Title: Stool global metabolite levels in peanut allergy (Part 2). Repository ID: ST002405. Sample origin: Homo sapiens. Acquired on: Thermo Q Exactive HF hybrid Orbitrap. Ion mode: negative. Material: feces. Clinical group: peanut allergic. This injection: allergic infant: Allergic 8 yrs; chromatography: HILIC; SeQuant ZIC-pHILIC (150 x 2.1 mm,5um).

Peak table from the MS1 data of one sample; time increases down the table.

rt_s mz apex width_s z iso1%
472 149.0449 3.3e5 18 - -
474 206.1003 3.3e5 7 - -
475 202.0718 5.7e6 15 1 4
475 307.0842 9.1e5 16 1 8
475 130.0592 7.9e5 46 - -
475 409.1252 5.2e5 11 1 22
477 113.0235 4.2e5 18 - -
479 152.0306 3.0e6 14 1 1
480 130.0601 7.8e5 9 - -
480 346.0601 3.8e5 11 1 16
482 305.0703 4.6e6 13 1 7
482 173.0926 1.5e6 15 1 6
482 147.0292 9.1e5 14 - -
482 278.1245 6.0e5 15 1 12
482 187.0719 4.3e5 14 - -
482 199.0972 3.5e5 17 1 12
484 139.0061 1.7e7 12 1 2
484 130.1132 8.7e5 17 1 7
484 137.1038 8.6e5 17 - -
484 185.0563 3.3e5 15 1 4
485 264.0877 9.6e5 12 1 13
485 144.0296 3.5e5 12 - -
488 146.0452 5.0e5 15 1 4
488 267.0985 3.4e5 17 1 15
488 131.5394 3.3e5 14 - -
489 332.0445 3.2e5 12 - -
491 181.0501 6.8e6 17 1 5
491 124.9647 5.1e5 17 - -
493 301.1658 4.2e6 16 1 10
493 137.0348 2.8e6 14 1 4
493 125.0154 9.8e5 7 - -
493 263.0342 4.8e5 14 1 10
493 136.0175 4.0e5 14 1 15
494 148.0429 2.3e7 17 1 2
494 159.0768 2.7e6 17 1 4
494 150.0784 9.1e5 14 2 13
494 116.0708 4.2e5 17 - -
496 124.9651 9.7e5 13 - -
496 427.1641 9.6e5 12 1 13
496 356.1020 7.0e5 12 1 13
